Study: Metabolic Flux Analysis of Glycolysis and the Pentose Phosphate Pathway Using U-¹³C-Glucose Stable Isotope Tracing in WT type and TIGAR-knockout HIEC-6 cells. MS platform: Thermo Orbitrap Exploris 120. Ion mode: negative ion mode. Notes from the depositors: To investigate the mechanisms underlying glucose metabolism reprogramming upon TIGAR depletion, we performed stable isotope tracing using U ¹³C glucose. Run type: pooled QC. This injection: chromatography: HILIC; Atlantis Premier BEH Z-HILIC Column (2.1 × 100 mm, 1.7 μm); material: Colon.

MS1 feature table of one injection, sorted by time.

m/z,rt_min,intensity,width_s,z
101.061,6.66,1.7e5,4,-
85.004,6.66,1.1e5,5,-
98.025,6.66,8.0e4,5,1
137.892,6.67,1.1e5,3,-
94.981,6.67,7.9e4,4,-
84.991,6.67,1.5e5,2,-
112.986,6.67,9.1e4,2,-
108.032,6.67,6.0e4,3,-
83.025,6.68,9.9e4,2,-
111.020,6.68,7.0e4,10,-
101.061,6.69,1.7e5,3,-
85.004,6.70,1.1e5,3,-
83.025,6.70,9.1e4,3,-
89.024,6.70,2.6e5,13,-
128.035,6.70,1.3e5,5,-
104.013,6.71,9.7e4,5,-
108.032,6.71,6.9e4,4,-
90.010,6.71,4.8e4,6,-
99.926,6.72,2.5e5,6,-
112.015,6.72,1.1e5,10,-
112.986,6.72,8.7e4,9,-
116.072,6.72,8.0e4,6,-
94.981,6.72,7.3e4,2,-
73.029,6.72,2.0e5,10,-
134.888,6.72,2.9e4,24,-
121.016,6.74,1.9e5,6,-
122.035,6.74,3.5e4,8,-
134.047,6.75,1.9e5,3,-
74.025,6.75,6.6e4,2,-
84.991,6.76,1.7e5,3,-
109.016,6.76,1.2e5,7,-
94.981,6.76,7.6e4,2,-
99.926,6.77,2.5e5,4,-
135.042,6.77,2.3e5,6,-
137.892,6.77,1.4e5,8,-
92.013,6.77,7.2e4,11,-
122.035,6.77,3.9e4,9,-
96.020,6.78,2.3e5,2,-
80.002,6.78,2.1e5,6,-
104.013,6.78,1.1e5,12,-
87.045,6.78,3.3e4,103,-
92.025,6.78,5.3e4,22,-
131.035,6.78,3.0e4,4,-
101.061,6.79,1.7e5,5,-
112.052,6.80,2.0e5,15,-
83.025,6.80,9.6e4,7,-
94.981,6.80,8.8e4,4,-
98.949,6.81,1.9e5,10,-
118.016,6.81,1.5e5,8,-
116.072,6.81,8.3e4,4,-
128.035,6.82,1.3e5,4,-
119.017,6.82,8.4e4,10,-
85.004,6.83,1.4e5,10,-
76.970,6.83,3.5e4,18,-
156.078,6.83,3.2e4,7,-
98.025,6.83,4.4e4,3,-
120.020,6.84,5.6e4,5,-
154.062,6.84,2.5e4,7,-
99.926,6.85,2.4e5,3,-
101.061,6.85,1.7e5,3,-
128.035,6.85,1.3e5,5,-
112.986,6.85,9.1e4,3,-
111.020,6.85,6.7e4,69,-
74.025,6.85,6.6e4,9,-
121.016,6.85,1.6e5,3,-
94.981,6.85,8.2e4,3,-
134.047,6.86,2.0e5,7,-
116.072,6.86,7.9e4,7,-
141.924,6.86,3.1e4,17,-
135.043,6.87,2.2e5,4,-
121.016,6.87,2.0e5,5,-
98.025,6.87,4.5e4,3,-
80.002,6.88,2.1e5,6,-
112.015,6.88,1.1e5,2,-
120.020,6.89,5.7e4,2,-
96.009,6.89,4.6e4,21,-
98.949,6.90,1.8e5,3,-
112.986,6.90,9.0e4,2,-
108.032,6.90,7.1e4,7,-
89.024,6.91,2.1e5,4,-
94.981,6.91,8.2e4,6,-
101.024,6.92,2.7e4,66,-
134.047,6.93,1.9e5,3,-
101.061,6.93,1.8e5,6,-
112.986,6.93,9.3e4,3,-
112.999,6.93,7.8e4,7,-
98.025,6.93,4.9e4,3,-
73.029,6.93,1.8e5,3,-
84.991,6.93,1.7e5,5,-
118.016,6.93,1.6e5,3,-
128.035,6.93,1.2e5,3,-
92.013,6.93,7.7e4,7,-
90.010,6.93,4.8e4,18,-
112.015,6.94,1.2e5,5,1
135.042,6.95,2.5e5,9,-
88.040,6.95,9.9e4,11,-
79.018,6.95,6.0e4,12,-
121.016,6.96,2.1e5,2,-
98.949,6.96,1.9e5,5,-
83.025,6.96,9.9e4,2,-
134.011,6.96,8.1e4,30,-
112.922,6.96,6.1e4,161,-
98.025,6.96,4.7e4,4,-
122.035,6.96,4.3e4,7,-
99.926,6.96,2.5e5,2,-
104.013,6.96,1.2e5,7,-
73.029,6.97,1.9e5,4,-
143.108,6.97,6.3e4,24,-
85.004,6.98,1.5e5,7,-
120.020,6.98,6.3e4,16,-
99.926,6.98,2.5e5,1,-
121.016,6.98,2.1e5,2,-
80.001,6.98,2.0e5,2,-
84.991,6.98,1.8e5,2,-
116.072,6.98,7.8e4,9,-
108.032,6.98,7.6e4,4,-
128.035,6.99,1.2e5,3,-
109.016,6.99,1.2e5,8,-
101.061,7.00,1.8e5,3,-
73.029,7.00,1.8e5,2,-
112.937,7.00,2.3e4,4,-
133.014,7.01,1.5e5,3,-
94.981,7.01,8.2e4,2,-
94.981,7.03,8.4e4,3,-
73.029,7.03,1.9e5,2,-
143.108,7.03,6.4e4,4,-
132.900,7.04,1.9e5,16,-
118.016,7.04,1.6e5,4,-
98.025,7.04,4.8e4,3,-
122.035,7.05,4.3e4,9,-
141.924,7.06,4.2e4,15,-
112.052,7.07,2.0e5,4,-
94.981,7.07,7.9e4,3,-
98.949,7.08,2.1e5,4,-
84.991,7.08,1.8e5,6,-
118.016,7.08,1.7e5,3,-
98.025,7.08,4.9e4,3,-
115.921,7.08,2.4e5,2,-
121.016,7.08,2.1e5,3,-
109.016,7.08,1.3e5,6,-
104.013,7.08,1.2e5,5,-
96.020,7.09,2.5e5,3,-
80.002,7.09,2.3e5,2,-
101.061,7.09,2.0e5,10,-
108.032,7.09,7.9e4,8,-
83.025,7.10,9.9e4,9,-
85.029,7.10,4.8e4,15,-
80.002,7.11,1.9e5,2,-
128.035,7.11,1.2e5,15,-
74.025,7.11,6.0e4,6,-
113.926,7.11,1.9e4,7,-
100.946,7.11,7.5e4,43,-
120.036,7.11,2.8e4,10,-
98.949,7.12,2.2e5,7,-
73.029,7.12,2.0e5,4,-
119.017,7.12,9.3e4,32,-
94.981,7.12,8.2e4,6,-
76.970,7.12,4.5e4,31,-
154.947,7.12,3.3e4,12,-
116.961,7.12,1.9e4,2,-
84.991,7.13,1.8e5,6,-
131.083,7.13,1.0e5,4,-
88.040,7.13,9.6e4,7,-
146.966,7.13,8.3e4,9,-
112.999,7.13,8.0e4,7,-
98.025,7.13,4.9e4,3,-
101.934,7.13,4.2e4,7,-
146.096,7.13,3.8e4,8,-
99.926,7.13,2.5e5,4,-
118.016,7.13,1.8e5,5,-
115.004,7.13,1.7e5,6,-
112.015,7.13,1.2e5,16,-
92.013,7.13,9.0e4,34,1
108.032,7.13,8.0e4,8,-
106.029,7.13,5.3e4,79,-
80.002,7.14,2.5e5,7,-
134.047,7.14,1.8e5,4,-
144.032,7.14,1.2e5,50,-
79.018,7.14,6.3e4,17,-
71.014,7.14,4.8e4,17,-
117.021,7.15,1.6e5,22,-
109.016,7.15,1.4e5,5,-
104.013,7.15,1.2e5,7,-
116.072,7.15,7.4e4,5,-
96.020,7.16,2.5e5,2,-
121.016,7.16,2.4e5,12,-
130.087,7.16,1.5e5,6,-
82.954,7.16,9.7e4,4,-
78.959,7.16,2.4e5,3,-
89.024,7.16,2.2e5,12,-
134.047,7.16,1.9e5,4,-
85.004,7.16,1.2e5,9,-
92.025,7.16,5.9e4,25,-
100.934,7.17,2.5e5,3,-
131.083,7.17,1.2e5,5,-
112.999,7.17,8.2e4,7,-
143.108,7.17,6.7e4,9,-
74.025,7.17,6.2e4,3,-
83.025,7.18,9.5e4,6,-
78.959,7.18,2.5e5,4,-
134.011,7.18,7.9e4,16,-
122.035,7.19,4.9e4,5,-
80.917,7.19,3.9e4,49,-
73.029,7.20,2.0e5,3,-
96.009,7.20,4.0e4,2,-
84.951,7.20,3.7e4,79,-
74.025,7.21,5.8e4,3,-
85.004,7.22,1.3e5,4,1
82.954,7.22,9.6e4,2,-
116.072,7.22,6.8e4,3,1
90.010,7.22,4.9e4,10,-
126.031,7.22,3.8e4,179,-
99.926,7.23,2.5e5,4,-
109.016,7.23,1.3e5,31,-
98.025,7.23,4.8e4,6,-
78.919,7.23,3.8e4,41,-
82.017,7.23,2.0e4,5,-
84.991,7.23,1.8e5,3,-
134.047,7.23,1.8e5,3,-
92.025,7.23,5.4e4,2,-
134.889,7.23,3.0e4,9,-
94.981,7.24,8.5e4,6,-
82.954,7.25,9.8e4,5,-
120.034,7.25,3.9e4,3,-
78.959,7.26,2.2e5,2,-
118.016,7.27,1.7e5,5,-
122.035,7.27,4.2e4,3,-
96.970,7.28,2.5e5,3,-
112.986,7.28,9.5e4,10,-
116.072,7.28,6.8e4,3,-
79.018,7.28,5.8e4,4,-
98.025,7.28,5.0e4,13,-
93.023,7.28,2.0e4,2,-
78.959,7.29,2.3e5,2,-
112.015,7.29,1.2e5,3,-
108.032,7.29,8.6e4,4,-
96.009,7.29,4.6e4,41,-
73.030,7.30,1.9e5,2,-
88.040,7.30,8.6e4,8,-
101.061,7.31,2.0e5,7,-
116.072,7.31,7.3e4,4,-
143.108,7.31,6.7e4,4,-
92.025,7.31,5.2e4,9,-
96.970,7.31,2.3e5,2,-
84.991,7.31,1.7e5,12,-
75.009,7.31,3.1e4,53,-
78.959,7.32,2.3e5,6,-
98.949,7.32,2.0e5,2,-
73.029,7.33,2.1e5,3,-
137.892,7.33,1.4e5,27,-
83.025,7.33,9.7e4,6,-
80.002,7.33,2.2e5,7,-
118.016,7.33,1.7e5,4,-
122.035,7.33,4.1e4,8,-
99.926,7.34,2.5e5,6,-
128.035,7.34,1.1e5,8,-
94.981,7.34,8.0e4,5,-
79.018,7.34,6.1e4,6,-
96.970,7.35,2.6e5,4,-
114.056,7.35,3.7e4,131,-
80.002,7.36,2.1e5,2,-
73.029,7.36,2.0e5,9,-
118.016,7.36,1.7e5,2,-
85.004,7.36,1.5e5,3,-
104.013,7.36,1.2e5,3,-
80.002,7.39,2.2e5,4,-
78.959,7.39,2.1e5,6,-
116.072,7.39,7.1e4,4,-
92.026,7.40,5.0e4,3,-
96.970,7.41,2.2e5,3,-
134.047,7.41,1.7e5,3,-
112.015,7.41,1.2e5,8,-
134.901,7.41,2.4e4,16,-
89.024,7.42,1.9e5,2,-
118.016,7.42,1.6e5,3,-
144.032,7.42,1.2e5,7,-
116.924,7.42,1.0e5,9,-
108.032,7.42,8.0e4,9,-
141.924,7.43,5.4e4,20,-
137.892,7.44,1.2e5,2,-
79.018,7.44,6.6e4,11,-
99.926,7.44,2.4e5,2,-
101.061,7.44,2.1e5,11,-
104.013,7.44,1.1e5,3,-
134.047,7.45,1.7e5,8,-
118.016,7.45,1.6e5,4,-
156.895,7.45,3.3e4,20,-
89.024,7.46,2.0e5,4,-
134.011,7.46,8.3e4,6,-
85.004,7.46,1.4e5,9,-
83.025,7.46,9.9e4,9,-
88.040,7.46,8.7e4,6,-
108.032,7.46,7.3e4,10,-
98.949,7.47,1.8e5,5,-
84.991,7.47,1.7e5,4,-
99.926,7.48,2.3e5,2,-
78.959,7.49,2.0e5,10,-
117.021,7.49,1.5e5,8,-
128.035,7.49,1.1e5,4,-
116.923,7.49,9.2e4,6,-
88.040,7.49,8.5e4,5,-
86.000,7.49,2.1e4,50,-
99.926,7.50,2.4e5,3,-
98.025,7.51,4.8e4,3,-
76.970,7.51,4.0e4,12,-
137.892,7.51,1.4e5,11,-
83.025,7.51,9.7e4,6,-
73.029,7.52,2.0e5,4,-
96.970,7.52,2.0e5,9,-
118.016,7.52,1.5e5,3,-
122.035,7.52,4.2e4,6,-
101.061,7.54,2.0e5,2,-
83.025,7.54,9.1e4,3,-
128.035,7.54,1.1e5,3,-
94.981,7.54,7.7e4,8,-
113.000,7.54,6.0e4,3,-
104.013,7.55,1.2e5,5,-
122.034,7.56,3.7e4,2,-
134.888,7.56,2.9e4,16,-
88.040,7.56,8.8e4,3,-
92.013,7.56,7.3e4,3,-
144.032,7.57,1.2e5,6,-
110.036,7.57,2.0e4,54,-
80.002,7.58,2.1e5,4,-
73.029,7.58,2.1e5,7,-
113.000,7.58,7.3e4,2,-
101.061,7.59,2.1e5,5,-
112.015,7.59,1.2e5,9,-
112.986,7.59,1.1e5,4,-
120.020,7.59,6.4e4,4,1
90.010,7.59,5.3e4,17,-
134.889,7.59,2.7e4,3,-
116.072,7.59,7.2e4,10,-
85.004,7.60,1.2e5,7,-
128.035,7.60,1.0e5,4,-
94.981,7.60,7.8e4,13,-
122.035,7.60,3.8e4,3,-
80.002,7.62,2.0e5,2,-
114.921,7.62,2.1e4,37,-
84.991,7.62,1.7e5,7,-
112.015,7.62,1.1e5,2,-
88.040,7.62,8.5e4,2,-
79.018,7.62,6.6e4,20,-
98.025,7.62,5.4e4,10,-
78.919,7.62,3.5e4,20,-
121.016,7.63,2.2e5,17,-
122.035,7.63,4.1e4,3,-
116.972,7.64,2.4e4,13,-
112.999,7.65,8.0e4,4,-
92.013,7.65,7.6e4,5,-
134.011,7.65,6.9e4,4,-
74.025,7.65,5.8e4,22,-
88.040,7.66,7.6e4,6,-
134.902,7.67,2.5e4,7,-
99.926,7.67,2.4e5,8,-
101.061,7.67,2.1e5,3,-
89.024,7.67,1.8e5,6,-
134.047,7.67,1.7e5,8,-
116.072,7.67,7.1e4,6,-
120.035,7.67,2.9e4,3,-
96.970,7.68,1.8e5,8,-
80.002,7.69,2.1e5,12,-
73.029,7.69,2.1e5,1,-
98.949,7.69,1.6e5,5,-
134.047,7.69,1.5e5,3,-
112.999,7.69,7.6e4,10,-
112.986,7.70,1.0e5,3,-
98.025,7.70,4.9e4,3,-
134.888,7.70,2.8e4,16,-
85.004,7.71,1.4e5,2,-
83.025,7.71,1.1e5,8,-
119.017,7.71,9.0e4,8,-
143.108,7.71,7.3e4,26,-
78.919,7.71,3.5e4,70,-
76.970,7.71,3.1e4,2,-
78.959,7.72,1.8e5,4,-
118.016,7.72,1.6e5,2,-
134.011,7.72,8.1e4,5,-
117.021,7.73,1.5e5,17,-
122.035,7.73,4.2e4,5,-
135.042,7.74,2.6e5,11,-
89.024,7.74,1.8e5,4,-
109.016,7.74,1.2e5,2,-
80.917,7.74,3.8e4,45,-
85.004,7.74,1.3e5,3,-
104.013,7.74,1.1e5,4,-
78.959,7.75,1.7e5,6,-
92.013,7.75,7.3e4,3,-
76.970,7.75,3.6e4,10,-
109.016,7.76,1.3e5,3,-
112.986,7.76,9.6e4,2,-
98.025,7.76,4.8e4,3,1
84.991,7.77,1.7e5,3,-
128.035,7.77,1.1e5,10,-
118.933,7.77,1.0e5,29,-
122.035,7.77,3.8e4,5,-
73.029,7.77,2.2e5,12,-
134.047,7.77,1.6e5,3,-
101.061,7.78,2.2e5,2,-
104.013,7.78,1.1e5,3,-
